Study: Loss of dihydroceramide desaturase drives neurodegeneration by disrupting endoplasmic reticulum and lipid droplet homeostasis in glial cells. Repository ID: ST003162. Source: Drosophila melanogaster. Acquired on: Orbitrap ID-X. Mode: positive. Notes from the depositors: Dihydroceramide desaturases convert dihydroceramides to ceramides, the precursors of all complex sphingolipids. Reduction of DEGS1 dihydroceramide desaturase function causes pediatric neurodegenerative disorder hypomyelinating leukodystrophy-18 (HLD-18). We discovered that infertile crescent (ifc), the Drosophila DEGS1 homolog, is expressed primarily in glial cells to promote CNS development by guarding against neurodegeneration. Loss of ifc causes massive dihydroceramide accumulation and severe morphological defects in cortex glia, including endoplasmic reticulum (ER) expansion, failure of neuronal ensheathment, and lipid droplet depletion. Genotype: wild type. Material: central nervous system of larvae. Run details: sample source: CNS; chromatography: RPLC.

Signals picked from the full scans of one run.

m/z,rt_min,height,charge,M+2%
567.364,6.62,7.9e4,1,-
371.101,6.64,7.8e4,1,19
567.866,6.64,5.5e4,2,-
608.392,6.66,3.3e5,1,8
482.324,6.67,1.9e5,1,-
531.408,6.68,6.9e4,-,-
481.314,6.71,5.1e4,-,-
476.358,6.71,1.3e5,1,-
503.369,6.71,9.5e4,1,-
381.300,6.72,2.8e5,1,-
531.408,6.72,6.7e4,-,-
632.473,6.73,2.2e5,1,-
441.321,6.73,1.2e5,-,-
546.437,6.73,1.2e5,-,-
660.505,6.73,4.7e4,1,-
387.311,6.75,7.7e4,-,-
450.379,6.76,1.2e5,1,-
253.239,6.76,8.9e4,-,-
531.408,6.77,3.9e5,-,-
758.569,6.77,1.2e5,-,-
732.553,6.77,9.3e4,-,-
760.584,6.77,5.8e4,-,-
255.945,6.78,1.2e5,-,-
225.207,6.82,2.0e5,1,-
588.447,6.84,2.0e5,1,9
616.478,6.85,6.8e4,1,-
804.604,6.86,5.3e4,-,-
1011.215,6.92,5.2e4,1,-
659.287,6.92,2.5e5,-,-
695.358,6.92,2.1e5,1,45
1374.723,6.92,9.5e4,-,-
835.251,6.92,9.0e4,1,-
813.269,6.92,6.8e4,1,-
581.243,6.92,6.3e4,-,-
986.998,6.92,5.6e4,-,-
1318.660,6.93,3.2e5,1,32
657.341,6.93,1.6e5,-,-
531.408,6.93,1.2e5,1,-
668.348,6.93,7.1e4,1,-
576.466,6.93,5.5e4,-,-
675.261,6.93,4.8e4,-,-
752.441,6.94,2.3e5,1,-
1290.629,6.94,1.7e5,1,29
1360.708,6.94,1.6e5,1,40
1375.727,6.94,8.3e4,1,-
861.506,6.94,7.7e4,-,-
696.379,6.94,6.5e4,1,-
986.496,6.94,5.5e4,1,-
989.233,6.94,5.4e4,1,-
727.419,6.95,1.2e5,1,-
660.291,6.95,9.8e4,-,-
888.526,6.95,8.6e4,1,-
874.510,6.95,7.4e4,1,-
847.491,6.95,5.3e4,-,-
572.452,6.97,7.2e4,-,-
544.421,6.97,1.7e5,1,-
704.500,6.97,6.9e4,-,-
354.337,6.99,1.2e5,1,-
760.578,6.99,9.2e4,1,15
716.552,7.07,1.1e5,1,11
531.408,7.08,5.5e4,-,-
500.395,7.08,9.4e4,1,-
528.426,7.08,8.2e4,-,-
672.526,7.19,1.4e5,1,10
714.605,7.19,1.0e5,1,-
545.195,7.20,5.5e4,1,-
567.177,7.20,5.7e4,1,-
448.363,7.20,5.6e4,1,-
313.274,7.20,5.4e4,1,-
476.395,7.22,1.6e5,1,-
541.367,7.22,8.8e4,1,-
413.326,7.22,6.9e4,-,-
628.500,7.29,1.8e5,1,-
354.337,7.35,3.2e5,1,-
399.395,7.36,1.7e5,1,-
441.442,7.37,6.9e4,-,-
584.473,7.40,1.9e5,1,7
456.828,7.48,4.7e4,-,-
441.442,7.50,1.8e5,1,-
455.457,7.50,8.5e4,1,-
474.415,7.51,7.4e4,1,-
427.426,7.51,5.8e4,1,-
540.447,7.52,2.0e5,1,6
319.300,7.53,1.8e5,1,-
212.201,7.53,6.1e4,-,-
228.196,7.54,7.6e4,1,-
573.194,7.54,6.6e4,-,-
412.390,7.54,5.2e4,1,-
520.355,7.54,5.0e4,-,-
398.374,7.55,1.1e5,1,21
376.319,7.55,3.1e5,1,-
713.609,7.55,2.1e5,-,-
682.363,7.55,4.9e4,1,-
715.609,7.56,3.8e5,1,-
734.622,7.56,9.0e4,1,-
529.218,7.56,6.4e4,1,-
707.503,7.56,4.8e4,1,-
731.619,7.57,1.7e5,-,-
331.284,7.57,1.7e5,1,-
708.543,7.57,5.7e4,-,-
787.105,7.57,5.2e4,-,-
353.266,7.57,3.5e5,1,-
683.543,7.57,2.1e5,1,11
567.177,7.57,1.8e5,1,-
703.588,7.57,6.6e4,-,-
1138.702,7.57,6.1e4,-,-
1116.720,7.57,5.5e4,-,-
1276.718,7.57,5.1e4,-,-
748.827,7.58,4.1e5,-,-
545.195,7.58,3.3e5,1,-
686.574,7.58,3.3e5,1,-
313.274,7.58,2.7e5,1,-
704.585,7.58,2.5e5,1,-
415.237,7.58,2.5e5,1,-
770.809,7.58,2.3e5,-,-
709.540,7.58,2.2e5,1,10
713.585,7.58,1.7e5,1,-
875.472,7.58,1.1e5,1,-
742.810,7.58,1.1e5,-,-
745.514,7.58,1.0e5,1,-
690.533,7.58,1.0e5,-,-
685.577,7.58,9.9e4,-,-
731.596,7.58,8.1e4,1,-
984.720,7.58,7.5e4,-,-
727.601,7.58,7.4e4,-,-
396.887,7.58,5.3e4,-,-
786.774,7.59,1.3e5,-,-
940.756,7.59,9.8e4,-,-
897.454,7.59,5.4e4,1,-
376.342,7.61,1.5e5,-,-
765.123,7.61,8.0e4,1,-
743.141,7.61,6.4e4,-,-
496.421,7.65,1.6e5,1,-
448.291,7.65,1.2e5,1,-
531.408,7.65,6.7e4,-,-
340.321,7.73,5.3e4,1,-
532.421,7.76,5.8e4,1,-
480.426,7.77,7.0e4,-,-
755.531,7.77,6.9e4,2,-
452.395,7.78,1.0e5,1,-
468.345,7.81,1.8e5,1,-
733.518,7.83,1.0e5,2,-
386.399,7.87,6.0e4,1,-
711.505,7.90,1.4e5,2,-
436.400,7.92,6.7e4,-,-
689.492,7.97,1.7e5,2,-
667.479,8.05,2.1e5,2,-
774.594,8.07,5.3e4,1,-
645.466,8.13,2.2e5,2,-
333.236,8.16,6.7e4,1,-
459.416,8.16,5.0e4,1,-
473.431,8.17,2.0e5,1,5
228.196,8.17,1.9e5,1,-
430.364,8.17,1.7e5,1,-
487.447,8.17,8.6e4,-,-
226.180,8.17,7.9e4,-,-
209.154,8.17,5.2e4,1,-
730.568,8.19,6.5e4,1,-
623.453,8.20,2.5e5,2,-
574.431,8.22,1.3e5,1,-
602.463,8.23,2.7e5,1,9
545.380,8.23,1.2e5,1,-
381.300,8.23,8.9e4,1,-
523.324,8.23,5.9e4,1,-
559.394,8.23,4.8e4,1,-
466.426,8.26,3.2e5,1,6
616.384,8.26,7.6e4,3,-
601.440,8.27,2.7e5,2,-
410.399,8.27,8.7e4,1,-
616.050,8.28,6.8e4,1,-
1184.845,8.29,6.0e4,1,21
686.541,8.29,8.3e4,1,-
924.073,8.32,7.1e4,-,-
253.239,8.35,6.9e4,-,-
923.571,8.35,6.5e4,-,-
355.070,8.36,2.7e5,1,-
537.150,8.37,1.2e5,1,31
579.427,8.38,2.6e5,2,-
519.139,8.38,8.2e4,1,-
223.064,8.38,6.3e4,-,-
456.405,8.38,8.7e4,1,-
1140.819,8.38,6.5e4,1,32
581.187,8.38,5.9e4,-,-
357.067,8.38,4.8e4,-,-
642.515,8.42,9.0e4,1,-
225.207,8.44,1.5e5,-,-
557.413,8.46,2.5e5,2,-
1096.792,8.46,8.9e4,1,-
838.552,8.46,7.2e4,2,-
535.400,8.55,2.3e5,2,-
598.489,8.55,9.0e4,1,-
816.539,8.55,8.8e4,2,-
517.367,8.55,1.2e5,1,-
1052.766,8.55,9.7e4,1,29
387.304,8.56,5.8e4,1,-
513.387,8.64,2.0e5,2,-
1008.740,8.64,1.1e5,1,20
421.288,8.64,7.4e4,1,-
484.436,8.65,2.7e5,1,4
794.526,8.66,1.4e5,2,-
554.463,8.70,8.3e4,-,-
228.196,8.70,1.6e5,-,-
473.431,8.70,1.4e5,1,-
430.364,8.70,1.1e5,1,-
487.447,8.70,7.2e4,1,-
244.191,8.70,7.1e4,1,-
226.180,8.70,5.2e4,-,-
964.714,8.73,1.4e5,1,18
491.374,8.73,1.4e5,2,-
377.262,8.76,7.0e4,1,-
772.513,8.77,2.0e5,2,-
590.445,8.80,5.2e4,1,-
632.492,8.81,6.3e4,1,-
545.387,8.81,6.0e4,1,-
592.461,8.81,5.9e4,1,-
547.403,8.83,1.1e5,1,-
469.361,8.83,7.9e4,1,-
510.436,8.83,7.9e4,1,-
634.508,8.83,5.8e4,1,-
920.688,8.83,1.7e5,1,17
469.863,8.85,4.8e4,-,-
636.424,8.89,2.0e5,-,-
750.500,8.90,2.6e5,2,-
543.383,8.92,1.8e5,1,-
588.441,8.92,8.1e4,1,-
413.320,8.92,7.5e4,1,-
637.427,8.92,7.4e4,-,-
876.662,8.94,2.0e5,1,14
466.410,8.98,6.3e4,1,-
421.195,8.99,1.8e5,1,5
377.262,8.99,4.7e4,1,-
728.487,9.02,3.4e5,2,-
832.636,9.05,1.8e5,1,-
547.403,9.07,6.5e4,1,-
1394.913,9.14,5.8e4,1,38
788.610,9.15,1.6e5,1,13
545.387,9.16,5.0e4,-,-
455.334,9.16,2.8e5,1,5
341.305,9.16,8.7e4,-,-
433.352,9.16,6.8e4,-,-
450.379,9.18,1.4e5,-,-
682.363,9.23,2.7e5,1,10
738.426,9.23,1.7e5,1,11
654.332,9.24,1.8e5,1,9
724.410,9.24,1.7e5,1,11
1350.887,9.27,8.6e4,1,36
522.204,9.27,6.4e4,1,22
445.120,9.28,2.7e5,1,20
494.173,9.28,1.1e5,1,21
744.583,9.29,1.4e5,1,13
545.387,9.33,5.5e4,1,-
512.395,9.35,9.6e4,1,-
654.774,9.36,6.9e4,-,-
592.461,9.39,8.3e4,1,-
663.952,9.39,7.0e4,-,-
456.828,9.39,6.6e4,-,-
255.945,9.39,1.3e5,-,-
547.403,9.39,1.0e5,1,-
282.906,9.39,5.2e4,-,-
1306.860,9.41,1.3e5,1,34
253.239,9.41,5.6e4,-,-
700.557,9.42,1.2e5,1,-
754.403,9.43,5.7e4,1,-
277.927,9.43,5.0e4,-,-
698.340,9.43,1.3e5,1,-
740.387,9.43,8.7e4,1,-
590.445,9.45,5.5e4,1,-
656.531,9.54,9.6e4,-,-
1262.834,9.56,1.9e5,1,34
421.194,9.56,1.3e5,1,-
813.573,9.59,5.7e4,2,-
547.403,9.60,1.3e5,1,-
632.792,9.60,1.1e5,-,-
225.207,9.60,1.1e5,-,-
592.461,9.60,1.1e5,1,-
462.845,9.61,8.1e4,-,-
769.671,9.62,2.2e5,-,-
808.756,9.62,8.8e4,-,-
788.678,9.62,6.7e4,1,-
783.663,9.62,5.5e4,1,-
968.754,9.63,9.7e4,-,-
573.226,9.64,2.9e5,1,4
830.738,9.64,7.3e4,-,-
931.534,9.64,4.9e4,1,-
747.592,9.64,3.5e5,1,14
341.305,9.64,2.8e5,-,-
742.636,9.64,2.6e5,1,14
595.208,9.64,2.4e5,1,-
443.268,9.64,2.1e5,1,-
739.606,9.64,1.4e5,1,13
381.298,9.64,1.3e5,1,-
769.648,9.64,1.2e5,-,-
791.560,9.64,8.9e4,2,-
746.595,9.64,8.7e4,-,-
793.154,9.64,5.5e4,-,-
763.566,9.64,5.4e4,-,-
741.640,9.65,6.5e4,-,-
427.290,9.65,4.9e4,1,-
412.864,9.66,2.2e5,-,-
792.791,9.66,1.4e5,-,-
359.316,9.66,1.0e5,1,-
545.387,9.66,9.2e4,1,-
404.373,9.66,8.7e4,1,-
990.736,9.66,6.7e4,-,-
557.249,9.66,6.6e4,1,-
342.308,9.66,6.5e4,-,-
1006.702,9.66,5.6e4,-,-
815.136,9.66,5.6e4,-,-
590.445,9.67,7.7e4,1,-
440.863,9.68,1.9e5,-,-
616.827,9.68,1.9e5,-,-
610.810,9.68,1.8e5,-,-
511.361,9.68,5.5e4,1,-
608.455,9.68,4.9e4,1,-
594.845,9.68,3.5e5,-,-
242.917,9.69,1.4e5,-,-
814.773,9.69,8.4e4,-,-
534.436,9.69,7.8e4,1,-
612.504,9.69,7.0e4,1,-
1218.808,9.70,2.7e5,1,32
530.348,9.70,1.3e5,1,-
460.269,9.70,1.3e5,-,-
638.809,9.70,1.0e5,-,-
769.547,9.73,1.6e5,1,-
770.049,9.75,1.3e5,2,-
656.434,9.77,1.5e5,1,-
614.387,9.77,8.6e4,1,-
670.450,9.79,5.2e4,1,-
747.534,9.82,2.4e5,2,-
434.846,9.84,1.4e5,-,-
547.403,9.85,6.5e4,1,-
592.461,9.85,6.3e4,1,-
282.906,9.85,4.8e4,-,-
1174.781,9.85,3.8e5,1,30
568.478,9.85,5.6e4,-,-
725.521,9.88,3.3e5,2,-
660.791,9.91,4.7e4,-,-
632.492,9.92,5.1e4,1,-
590.445,9.93,7.5e4,1,-
815.136,9.95,6.4e4,1,-
545.387,9.95,6.4e4,-,-
418.881,9.95,3.8e5,-,-
534.436,9.95,1.1e5,1,-
663.196,9.95,5.3e4,-,-
703.508,9.97,3.5e5,2,-
769.671,9.97,2.1e5,-,-
787.682,9.97,1.4e5,-,-
601.225,9.97,1.3e5,1,-
801.673,9.97,6.1e4,1,-
430.370,9.97,4.9e4,-,-
511.361,9.97,1.6e5,1,-
274.274,9.97,8.2e4,1,-
415.212,9.98,6.4e4,-,-
1160.684,9.98,4.8e4,-,-
771.172,9.99,9.8e4,-,-
574.395,10.00,2.6e5,2,-
588.828,10.00,2.4e5,-,-
572.851,10.00,5.3e4,-,-
1130.755,10.01,3.8e5,1,29
780.191,10.01,9.2e4,-,-
198.953,10.01,9.2e4,-,-
940.756,10.01,1.8e5,-,-
768.651,10.01,1.5e5,-,-
725.610,10.01,5.6e4,-,-
762.569,10.01,5.0e4,-,-
782.189,10.01,4.8e4,-,-
770.650,10.02,2.4e5,1,-
763.566,10.02,2.3e5,1,-
397.271,10.02,2.2e5,1,6
210.134,10.02,2.1e5,1,-
749.190,10.02,1.7e5,1,-
257.074,10.02,6.3e4,-,-
253.239,10.02,5.5e4,-,-
818.566,10.03,1.1e5,-,-
450.940,10.03,6.5e4,-,-
305.134,10.03,5.5e4,-,-
1135.710,10.03,4.8e4,1,-
742.810,10.03,3.9e5,1,6
741.640,10.03,3.0e5,-,-
902.809,10.03,2.4e5,-,-
759.650,10.03,2.3e5,-,-
924.790,10.03,2.0e5,-,-
880.827,10.03,1.9e5,1,-
736.597,10.03,1.8e5,2,-
1078.772,10.03,1.4e5,-,-
557.249,10.03,1.3e5,1,-
1056.790,10.03,7.7e4,-,-
781.191,10.03,6.4e4,-,-
791.547,10.03,6.0e4,1,31
1254.736,10.03,5.7e4,-,-
786.601,10.03,4.9e4,-,-
704.863,10.04,3.2e5,1,7
918.774,10.04,1.8e5,-,-
408.893,10.04,1.5e5,-,-
1116.719,10.04,1.4e5,-,-
1100.753,10.04,1.2e5,-,-
550.869,10.04,1.1e5,1,-
427.290,10.04,1.0e5,1,-
1094.738,10.04,9.3e4,-,-
780.757,10.04,9.0e4,-,-
